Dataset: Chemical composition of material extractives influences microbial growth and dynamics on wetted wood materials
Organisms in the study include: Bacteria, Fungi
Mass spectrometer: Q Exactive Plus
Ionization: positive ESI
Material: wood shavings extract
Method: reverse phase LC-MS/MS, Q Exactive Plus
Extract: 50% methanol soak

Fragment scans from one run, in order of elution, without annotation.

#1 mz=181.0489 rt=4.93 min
LARGE (>33%): 113.9634 / 141.9583
MEDIUM (8-33%): 97.9686 / 95.0490 / 72.9370 / 105.0332
SMALL (<8%): 123.0438 / 98.9840 / 127.9789 / 56.9424

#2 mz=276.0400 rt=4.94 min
LARGE (>33%): 222.0478 / 194.0529 / 178.0580 / 124.0475 / 123.0440
MEDIUM (8-33%): 240.0582 / 157.0497 / 193.0495 / 223.0490 / 177.0546

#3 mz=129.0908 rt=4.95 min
LARGE (>33%): 55.0545 / 83.0854 / 69.0699 / 84.0807 / 71.0491 / 88.0756 / 84.0442 / 111.0798
MEDIUM (8-33%): 89.0593 / 59.0492

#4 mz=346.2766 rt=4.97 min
LARGE (>33%): 75.0260 / 286.2193
MEDIUM (8-33%): 304.2297 / 117.0728 / 217.9893 / 238.9996
SMALL (<8%): 93.0366 / 287.2220 / 89.0416 / 242.2302

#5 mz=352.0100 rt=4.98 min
LARGE (>33%): 238.9995 / 266.9937 / 290.0109 / 224.9834
MEDIUM (8-33%): 194.9742 / 196.9899 / 123.0441 / 248.9842 / 178.9789 / 211.0059

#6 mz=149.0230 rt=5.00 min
LARGE (>33%): 149.0231 / 73.0647
MEDIUM (8-33%): 59.0493 / 121.0282
SMALL (<8%): 131.0492 / 132.0034 / 105.0330 / 130.9665 / 104.0084 / 65.0384

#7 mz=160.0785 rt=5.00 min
LARGE (>33%): 113.9635 / 118.0317
MEDIUM (8-33%): 97.9686 / 75.0260 / 92.0525 / 72.9370 / 133.0646 / 141.9584
SMALL (<8%): 56.9424 / 127.9791

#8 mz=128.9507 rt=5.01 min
LARGE (>33%): 83.0854 / 69.0699 / 55.0545 / 84.0807 / 71.0492 / 111.0801
MEDIUM (8-33%): 88.0756 / 59.0492 / 101.0597 / 84.0443

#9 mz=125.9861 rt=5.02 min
LARGE (>33%): 81.0697 / 84.9596 / 109.1010 / 81.0334 / 79.0541 / 109.0282
MEDIUM (8-33%): 69.0333 / 109.0646 / 67.9346 / 89.9396

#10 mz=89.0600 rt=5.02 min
LARGE (>33%): 61.0285 / 72.0444 / 70.0649 / 56.9648
MEDIUM (8-33%): 89.0595 / 72.0805

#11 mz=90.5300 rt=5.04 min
LARGE (>33%): 56.9650 / 65.0386
MEDIUM (8-33%): 72.9370 / 72.0806
SMALL (<8%): 70.0124 / 61.0073 / 80.9920 / 55.0544

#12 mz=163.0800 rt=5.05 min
LARGE (>33%): 105.0333 / 89.0594 / 121.0647 / 84.9594 / 145.0646
MEDIUM (8-33%): 131.0491 / 57.0700 / 55.0542 / 135.0437 / 117.0698

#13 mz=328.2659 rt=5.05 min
LARGE (>33%): 98.9840 / 75.0260
MEDIUM (8-33%): 286.2194 / 239.0002 / 117.0732
SMALL (<8%): 93.0366 / 191.2049 / 172.0978 / 229.0558 / 196.9927

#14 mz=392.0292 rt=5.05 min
LARGE (>33%): 217.9897 / 149.0232 / 194.9738 / 193.9659
MEDIUM (8-33%): 211.9764 / 235.9762 / 238.9992 / 290.0117 / 150.0269
SMALL (<8%): 266.9944

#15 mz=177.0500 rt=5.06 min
LARGE (>33%): 149.0232
MEDIUM (8-33%): 96.9608 / 128.9504
SMALL (<8%): 118.0318 / 150.0264 / 113.9635 / 75.0260 / 117.9344 / 114.9717 / 149.0592

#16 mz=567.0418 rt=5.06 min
LARGE (>33%): 266.9939 / 221.9972 / 265.9867 / 343.0256 / 239.0003 / 248.9837
MEDIUM (8-33%): 281.0110 / 223.0010 / 345.0396 / 344.0288

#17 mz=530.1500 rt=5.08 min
LARGE (>33%): 193.0492 / 221.0441 / 239.0545 / 123.0438
MEDIUM (8-33%): 177.0543 / 211.0597
SMALL (<8%): 203.0335 / 159.0440 / 222.0472 / 240.0580

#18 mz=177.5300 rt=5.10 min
LARGE (>33%): 149.0231
MEDIUM (8-33%): 96.9608 / 128.9505 / 150.0265 / 118.0317
SMALL (<8%): 75.0260 / 113.9635 / 117.9345 / 135.9454 / 141.9581

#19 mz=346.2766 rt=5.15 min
LARGE (>33%): 75.0260 / 286.2190
MEDIUM (8-33%): 304.2298 / 217.9898 / 117.0730 / 93.0366
SMALL (<8%): 261.0083 / 238.9998 / 287.2223 / 89.0418

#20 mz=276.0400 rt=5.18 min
LARGE (>33%): 222.0475 / 194.0526 / 124.0472 / 157.0493 / 178.0577 / 123.0438
MEDIUM (8-33%): 240.0582 / 193.0493 / 204.0365 / 177.0544

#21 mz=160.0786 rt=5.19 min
LARGE (>33%): 113.9635
MEDIUM (8-33%): 118.0317 / 97.9686 / 75.0260 / 92.0525 / 72.9370 / 141.9585 / 133.0647
SMALL (<8%): 56.9424 / 136.0423

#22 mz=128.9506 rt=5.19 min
LARGE (>33%): 55.0545 / 83.0854 / 69.0699 / 84.0807 / 71.0491 / 111.0802
MEDIUM (8-33%): 59.0494 / 88.0755 / 83.0490 / 101.0595

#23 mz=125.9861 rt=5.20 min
LARGE (>33%): 84.9595 / 81.0699 / 81.0334 / 109.1013 / 79.0539 / 109.0285
MEDIUM (8-33%): 69.0335 / 67.9349 / 83.0490 / 89.9397

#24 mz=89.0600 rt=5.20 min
LARGE (>33%): 61.0285 / 56.9650 / 72.0443 / 70.0650
MEDIUM (8-33%): 72.0807 / 89.0595

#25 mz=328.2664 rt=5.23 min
LARGE (>33%): 98.9840 / 75.0261
MEDIUM (8-33%): 93.0362
SMALL (<8%): 117.0733 / 286.2202 / 89.0597 / 304.2316 / 248.7990

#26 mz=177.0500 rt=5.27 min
LARGE (>33%): 149.0231
MEDIUM (8-33%): 96.9608 / 128.9506 / 113.9637 / 117.9346
SMALL (<8%): 135.9452 / 150.0262 / 114.9714 / 118.0316 / 158.9610

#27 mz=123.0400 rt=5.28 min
LARGE (>33%): 123.0438 / 70.0125
MEDIUM (8-33%): 61.0074 / 56.9650 / 79.0177 / 95.0491 / 81.0697 / 79.0541
SMALL (<8%): 67.0542 / 105.0333

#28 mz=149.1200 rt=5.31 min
LARGE (>33%): 73.0647 / 59.0493 / 121.0282
MEDIUM (8-33%): 132.0033 / 130.9661 / 104.0085 / 105.0331 / 89.9399 / 122.0191
SMALL (<8%): 131.0490

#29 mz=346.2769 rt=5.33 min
LARGE (>33%): 75.0260 / 286.2194
MEDIUM (8-33%): 304.2294 / 117.0729 / 93.0366
SMALL (<8%): 217.9892 / 287.2219 / 242.2301 / 89.0417 / 230.2125

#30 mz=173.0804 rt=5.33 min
LARGE (>33%): 132.0033 / 173.0799 / 130.9662 / 109.1011 / 113.9403
MEDIUM (8-33%): 67.0541 / 111.0438 / 104.0084 / 126.9716 / 131.9507

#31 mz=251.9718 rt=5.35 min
LARGE (>33%): 120.0569 / 149.0231
MEDIUM (8-33%): 163.0753
SMALL (<8%): 105.0333 / 121.0606 / 101.0597 / 123.0440 / 150.0271 / 59.0491 / 98.9846

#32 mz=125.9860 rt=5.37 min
LARGE (>33%): 84.9595 / 81.0698 / 109.1010 / 81.0335 / 89.9398 / 109.0282
MEDIUM (8-33%): 79.0542 / 69.0333 / 67.9347 / 109.0648

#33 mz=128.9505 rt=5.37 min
LARGE (>33%): 83.0854 / 55.0545 / 69.0698 / 84.0806 / 71.0492 / 111.0802
MEDIUM (8-33%): 59.0492 / 88.0756 / 111.9682 / 70.9418

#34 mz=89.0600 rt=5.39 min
LARGE (>33%): 61.0286 / 56.9650 / 72.0444 / 70.0650
MEDIUM (8-33%): 89.0594 / 72.0806
SMALL (<8%): 61.0074 / 64.8929 / 67.0873

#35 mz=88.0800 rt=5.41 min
LARGE (>33%): 56.9650 / 70.0651 / 61.0286
MEDIUM (8-33%): 72.0445 / 61.0074
SMALL (<8%): 70.0125 / 79.0176 / 70.9803

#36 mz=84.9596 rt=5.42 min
LARGE (>33%): 56.9648 / 84.9594 / 67.0541
MEDIUM (8-33%): 67.0165 / 57.0337 / 52.9718 / 61.8883 / 56.0495

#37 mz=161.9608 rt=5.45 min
LARGE (>33%): 105.0333 / 145.0649 / 89.0595 / 121.0648
MEDIUM (8-33%): 118.9424 / 57.0699 / 121.0230 / 90.9475 / 55.0543 / 74.9525

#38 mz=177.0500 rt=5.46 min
LARGE (>33%): 149.0232
MEDIUM (8-33%): 96.9608 / 128.9506 / 117.9347 / 113.9636 / 135.9452
SMALL (<8%): 114.9714 / 150.0265 / 158.9611 / 118.0319

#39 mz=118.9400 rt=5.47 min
LARGE (>33%): 91.0542
MEDIUM (8-33%): 75.0261 / 77.0228 / 115.9639 / 72.9370 / 56.9649 / 56.9424
SMALL (<8%): 102.0129 / 76.0255 / 77.0053

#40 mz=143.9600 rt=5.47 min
LARGE (>33%): 84.9596
SMALL (<8%): 104.0086 / 122.0190 / 55.0545 / 97.1010 / 103.9555 / 85.9451 / 126.9720 / 83.0853 / 81.0696

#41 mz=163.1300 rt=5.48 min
LARGE (>33%): 105.0333 / 145.0645 / 121.0647 / 89.0595 / 57.0701
MEDIUM (8-33%): 84.9595 / 131.0489 / 101.9644 / 55.0543 / 117.0696

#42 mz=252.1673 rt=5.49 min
LARGE (>33%): 120.0566 / 149.0230
MEDIUM (8-33%): 59.0492 / 163.0753 / 150.0264 / 101.0593
SMALL (<8%): 121.0600 / 105.0332 / 229.9617 / 63.9452

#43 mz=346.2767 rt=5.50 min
LARGE (>33%): 75.0260 / 286.2194
MEDIUM (8-33%): 304.2296 / 117.0730 / 93.0366 / 217.9899
SMALL (<8%): 242.2298 / 287.2207 / 305.2327 / 89.0416

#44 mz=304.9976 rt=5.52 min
LARGE (>33%): 111.1166 / 69.0698 / 286.2201
MEDIUM (8-33%): 287.2214 / 75.0259 / 208.8835 / 235.8711 / 88.0757 / 221.2609 / 165.8500

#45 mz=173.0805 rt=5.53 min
LARGE (>33%): 132.0035 / 130.9664 / 173.0798 / 113.9404 / 109.1012
MEDIUM (8-33%): 155.0702 / 67.0543 / 104.0085 / 131.9509 / 113.9638

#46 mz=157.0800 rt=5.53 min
LARGE (>33%): 157.0834 / 115.9639 / 111.9682
MEDIUM (8-33%): 101.0595 / 69.0699 / 106.9916 / 56.9650 / 78.9970 / 74.9374 / 97.0647

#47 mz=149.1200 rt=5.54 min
LARGE (>33%): 73.0647 / 59.0493 / 121.0283
MEDIUM (8-33%): 132.0034 / 130.9662 / 104.0086 / 89.9397 / 122.0191 / 105.0332
SMALL (<8%): 131.0489

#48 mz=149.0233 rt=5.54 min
LARGE (>33%): 149.0233 / 73.0648
MEDIUM (8-33%): 59.0494 / 121.0283 / 132.0037
SMALL (<8%): 130.9665 / 89.9400 / 104.0085 / 105.0331 / 130.0076

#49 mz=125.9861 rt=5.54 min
LARGE (>33%): 84.9596 / 81.0698 / 89.9397 / 109.1011 / 81.0333 / 67.9349 / 109.0284
MEDIUM (8-33%): 69.0336 / 79.0541 / 109.0647

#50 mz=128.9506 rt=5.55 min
LARGE (>33%): 55.0545 / 83.0854 / 69.0698 / 111.0802 / 84.0807 / 71.0492
MEDIUM (8-33%): 88.0755 / 83.0489 / 128.9509 / 84.0444

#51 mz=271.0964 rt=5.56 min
LARGE (>33%): 271.0955 / 191.0333
MEDIUM (8-33%): 137.0598 / 241.0861 / 209.0597 / 163.0387 / 219.0293 / 131.8284

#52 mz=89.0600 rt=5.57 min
LARGE (>33%): 61.0287 / 72.0443 / 56.9648 / 70.0649
MEDIUM (8-33%): 89.0592 / 72.0806 / 67.0278

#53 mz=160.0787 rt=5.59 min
LARGE (>33%): 113.9636
MEDIUM (8-33%): 97.9687 / 118.0318 / 75.0260 / 72.9370 / 92.0525 / 141.9585
SMALL (<8%): 133.0646 / 56.9425 / 127.9791

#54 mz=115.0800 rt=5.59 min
LARGE (>33%): 75.0260 / 88.0756 / 69.0698 / 97.0647
MEDIUM (8-33%): 79.0541 / 70.0651 / 56.9650 / 96.0806 / 73.0646 / 72.9369

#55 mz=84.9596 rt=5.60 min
LARGE (>33%): 56.9647 / 67.0542 / 84.9595
MEDIUM (8-33%): 67.0164 / 57.0336 / 56.0497

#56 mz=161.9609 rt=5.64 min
LARGE (>33%): 105.0332 / 89.0596 / 145.0642 / 121.0645 / 57.0699
MEDIUM (8-33%): 55.9345 / 119.9745 / 118.9424 / 55.0543 / 101.9645

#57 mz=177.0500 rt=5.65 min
LARGE (>33%): 149.0232
MEDIUM (8-33%): 96.9609 / 128.9507 / 117.9347
SMALL (<8%): 135.9453 / 114.9714 / 113.9636 / 150.0265 / 55.9346 / 118.0317

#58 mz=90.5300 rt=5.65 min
LARGE (>33%): 56.9650
MEDIUM (8-33%): 72.9371 / 65.0387 / 72.0806 / 70.0125 / 61.0074
SMALL (<8%): 70.9804

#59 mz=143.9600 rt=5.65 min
LARGE (>33%): 84.9595
SMALL (<8%): 104.0084 / 103.9554 / 55.0544 / 97.1011 / 122.0190 / 85.9451 / 81.0696 / 125.0956 / 99.0437

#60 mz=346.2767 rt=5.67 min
LARGE (>33%): 75.0261 / 286.2195
MEDIUM (8-33%): 304.2302 / 117.0730
SMALL (<8%): 93.0365 / 287.2220 / 242.2296 / 230.2118 / 217.9894
